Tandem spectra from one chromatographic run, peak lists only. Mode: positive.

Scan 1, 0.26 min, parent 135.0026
strong (>30%): 135.0027
medium (5-30%): 62.9821 102.0913
weak (<5%): 60.0813 70.0654 71.0687 86.0965 92.0591 103.0945 104.9919 117.0740 119.0162 119.0492

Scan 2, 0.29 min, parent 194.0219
strong (>30%): 135.0028
medium (5-30%): 80.9480 82.9450 136.0062 194.0221
weak (<5%): 62.9821 104.9923 118.0860 134.0188 135.0436 136.0474 175.1525

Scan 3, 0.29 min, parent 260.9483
strong (>30%): 80.9479 135.0027
medium (5-30%): 82.9450 203.0150
weak (<5%): 62.9820 87.9769 105.0034 132.9869 134.0189 136.0061 140.9032 142.9005 142.9827 143.0314 149.0184 198.9740 203.0524

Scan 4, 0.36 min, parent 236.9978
strong (>30%): 132.9872
medium (5-30%): 62.9821 103.0130 146.0599 147.0027 156.9874 176.0657 236.9980
weak (<5%): 131.0079 133.9906 174.9980 176.9773 177.0699 190.9926 218.9873

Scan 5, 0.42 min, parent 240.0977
strong (>30%): 176.0818 194.0925 222.0874 240.1006
medium (5-30%): 61.0401 86.0963 113.9636 120.0110 131.9739 151.9834 204.0767 210.0875
weak (<5%): 98.0601 126.0547 133.0397 170.0557 181.0259 196.0717

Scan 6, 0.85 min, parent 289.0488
strong (>30%): 261.0543 279.0647
medium (5-30%): 56.9652 174.0227 192.0332 215.0489 217.0649 235.0752 243.0437 262.0580
weak (<5%): 84.9596 90.9766 188.0382 206.0490 233.0599 237.9079 248.8999 289.0489

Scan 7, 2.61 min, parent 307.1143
strong (>30%): 307.1150
medium (5-30%): 63.0103 95.0857 138.0222 139.0004 151.1117 207.1383 274.9050
weak (<5%): 50.9209

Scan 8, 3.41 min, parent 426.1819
strong (>30%): 192.0565 339.1139
medium (5-30%): 191.0489 232.9286 323.1180 340.1161 352.1451 426.1831
weak (<5%): 64.0555 250.9383

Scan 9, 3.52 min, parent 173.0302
strong (>30%): 122.0192 150.0142
medium (5-30%): 99.0033 130.0395 130.9663 132.0035 148.9771
weak (<5%): 72.0811 79.0182 84.9598 86.0967 88.0235 97.0078 104.0085 107.9503 125.9611 145.0354 149.9407

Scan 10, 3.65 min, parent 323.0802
strong (>30%): 155.0692 168.0114 323.0810
medium (5-30%): 84.9600 94.9605 120.0444 154.0621 209.0799 229.0841 232.9288 250.9383
weak (<5%): 50.9434

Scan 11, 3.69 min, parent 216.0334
strong (>30%): 157.0258 211.0278
medium (5-30%): 56.9653 193.0172
weak (<5%): 59.8864 74.0278 84.9596 100.9420 135.1173 180.0873 199.7648 212.0312

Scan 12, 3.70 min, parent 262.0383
strong (>30%): 211.0279 229.0384
medium (5-30%): 56.9653 90.9767 119.0489 193.0165 217.0457 240.0611
weak (<5%): 84.9598 102.9704 116.0526 212.0314 215.0208 222.0510 233.0323 234.0438 239.0237 257.0333

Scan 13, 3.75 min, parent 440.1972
strong (>30%): 192.0564 353.1294
medium (5-30%): 191.0487 268.1668 337.1339 354.1330 366.1610 440.1979
weak (<5%): 149.0141 193.0600 367.1638 380.1780 381.1835 396.2083

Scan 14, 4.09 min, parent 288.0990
strong (>30%): 90.9766
medium (5-30%): 159.0804 219.0338 220.9347 237.9083
weak (<5%): 69.0700 84.9602 85.0288 99.0035 131.0852 139.1641 158.9635 160.0837 199.0699 237.0454 265.1024

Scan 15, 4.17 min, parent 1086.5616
strong (>30%): 500.2134 554.2463
medium (5-30%): 80.9154 83.9741 148.0037 235.1740 282.8936 395.2533 418.7239 434.6881 439.4083 465.4208 484.2501 518.2260 536.2350 538.2791 696.2639
weak (<5%): 96.1277

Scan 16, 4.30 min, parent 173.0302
strong (>30%): 122.0192 150.0142
medium (5-30%): 99.0033 130.0394 132.0036 148.9770
weak (<5%): 72.0811 86.0966 89.9400 97.0077 107.9506 125.9611 130.9665 149.9406

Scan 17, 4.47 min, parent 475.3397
strong (>30%): 475.3397
medium (5-30%): 123.0418 209.1172 210.1207 251.1283
weak (<5%): 75.0941 95.9612 109.8573 110.9764 129.0291 348.6644

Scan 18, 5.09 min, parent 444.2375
strong (>30%): 58.0656
medium (5-30%): 59.0608 105.0698
weak (<5%): 121.0649

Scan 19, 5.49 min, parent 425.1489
strong (>30%): 90.9766 220.9342 425.1482
medium (5-30%): 288.9214
weak (<5%): 58.9763 349.9277 359.3279

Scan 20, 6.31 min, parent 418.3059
strong (>30%): 132.0766
medium (5-30%): 90.0549 418.3062
weak (<5%): 114.0661 133.0806

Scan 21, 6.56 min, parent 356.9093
strong (>30%): 90.9766 220.9348
medium (5-30%): 288.9208
weak (<5%): 61.0550 81.0703 158.9648 217.7452 283.1089

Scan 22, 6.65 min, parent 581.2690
strong (>30%): 104.9922 415.2223 513.2830
medium (5-30%): 104.1068 116.9920 135.0027 140.0680 373.2096 387.2271 416.2248 514.2835
weak (<5%): 62.9821 91.9304 126.1582 177.1150 184.0730 388.8483

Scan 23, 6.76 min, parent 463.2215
strong (>30%): 176.9922 463.2216
weak (<5%): 54.0556 57.0703 59.0494 61.0400 71.0858 78.9626 83.0860 95.0854 104.9921 109.1011 110.0318 128.0422 147.1162 153.9239 155.0103 364.3229

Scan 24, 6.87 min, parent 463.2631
strong (>30%): 104.9922
medium (5-30%): 116.9921 184.0733 343.2222
weak (<5%): 95.0852 135.0028 301.2111 315.2251

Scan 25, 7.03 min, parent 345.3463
strong (>30%): 285.2688
medium (5-30%): 284.2658 286.2716 345.3456
weak (<5%): 57.0703 71.0856 72.0891 83.0854 85.1011 90.9766 283.2630

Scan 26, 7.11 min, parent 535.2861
strong (>30%): 104.9922
medium (5-30%): 116.9919 135.0031 341.2429 369.2375 467.2979
weak (<5%): 64.9779 90.9769 95.9385 104.1068 194.9365 207.0245 262.9219 327.2278 379.3949 468.3035

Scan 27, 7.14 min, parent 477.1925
strong (>30%): 172.9520 228.9784 437.2040 449.1966
medium (5-30%): 63.9858 102.9200 130.0473 154.9412 190.9633 210.9670 477.1907
weak (<5%): 69.9739

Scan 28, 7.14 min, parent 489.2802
strong (>30%): 104.9922
medium (5-30%): 88.0823 112.0505 116.9925 135.0023 188.8881 327.2251 335.7113 369.2387 489.2787

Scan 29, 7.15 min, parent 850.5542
strong (>30%): 86.0967 146.9818 184.0734 437.2036
medium (5-30%): 124.9995 200.7722 307.9452 683.3628 723.4866 782.5632

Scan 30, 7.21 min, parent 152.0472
strong (>30%): 88.0042 97.0094 152.0471
medium (5-30%): 58.0655 59.0733 78.9990 87.0041 88.0231 89.0019 98.0072 100.0144 100.0243 111.0201 115.9640 128.0190 133.9746 138.9798
weak (<5%): 129.0199

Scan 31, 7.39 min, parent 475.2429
strong (>30%): 62.9821 373.2112 475.2424
medium (5-30%): 57.9947 63.0283 64.0189 233.8775 321.8718 466.1172

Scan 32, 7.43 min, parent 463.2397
strong (>30%): 343.1945
medium (5-30%): 81.0337 344.1961 361.2056
weak (<5%): 70.0260 124.9376 180.8392 314.0410 320.2934 363.1824 417.2278 436.4136

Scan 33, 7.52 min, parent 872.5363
strong (>30%): 86.0965 146.9818
medium (5-30%): 184.0730 621.4860 745.4735 804.5515
weak (<5%): 57.0704 67.0546 69.0703 71.0732 71.0858 93.0701 95.0856 105.0701 119.0859 256.2935 313.2734 622.4948

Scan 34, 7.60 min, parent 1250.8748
strong (>30%): 86.0965 146.9818
medium (5-30%): 621.4863 804.5493
weak (<5%): 67.0544 71.0857 81.0701 91.0543 95.0857 622.4880 686.0740 745.4746 991.0865 996.8972 1238.4108

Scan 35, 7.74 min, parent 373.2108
strong (>30%): 313.3003
medium (5-30%): 312.2971 314.3030 373.2116
weak (<5%): 57.0704 60.0813 71.0857 72.0890 83.0855 85.1011 95.0851 96.0887 311.2943

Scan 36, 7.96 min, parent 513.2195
strong (>30%): 373.2115 445.2328
medium (5-30%): 374.2152 446.2374
weak (<5%): 303.7928

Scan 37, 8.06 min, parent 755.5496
strong (>30%): 86.0964 126.0218 146.9818 184.0734
medium (5-30%): 462.2637 480.2767
weak (<5%): 57.0704 71.0860 81.0700 88.8654 110.0815 159.1170 185.0760 331.1004 337.2529 451.7972 571.4745

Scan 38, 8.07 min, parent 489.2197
strong (>30%): 349.2115 421.2323
medium (5-30%): 350.2158 422.2365
weak (<5%): 105.0693 144.9362 208.2228 349.9105 388.4110 421.1754

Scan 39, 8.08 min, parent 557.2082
strong (>30%): 349.2123 421.2325
medium (5-30%): 65.0978 86.9292 97.9061 115.0590 245.8403 422.2364

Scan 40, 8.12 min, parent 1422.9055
strong (>30%): 184.0733
medium (5-30%): 86.0965 146.9819
weak (<5%): 60.0813 95.0855 99.8540 185.0773 1239.7715

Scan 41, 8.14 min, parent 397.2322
strong (>30%): 325.2111 397.2325
medium (5-30%): 326.2136
weak (<5%): 116.9924 337.3097

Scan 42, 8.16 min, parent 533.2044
strong (>30%): 325.2119 397.2323 465.2357
medium (5-30%): 398.2352 466.2390
weak (<5%): 102.9361 213.8008 468.3505

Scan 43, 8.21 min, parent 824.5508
strong (>30%): 86.0965 184.0733
medium (5-30%): 124.9997 146.9816 162.9558
weak (<5%): 51.9631 69.0703 71.0733 91.0542 136.8760 185.0764 229.1918 270.7909 376.1017

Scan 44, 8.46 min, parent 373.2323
strong (>30%): 301.2106 373.2323
medium (5-30%): 302.2137 313.3001
weak (<5%): 116.9923

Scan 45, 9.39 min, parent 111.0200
strong (>30%): 88.0043 97.0096
medium (5-30%): 50.9376 61.0200 70.0655 87.0040 89.0024
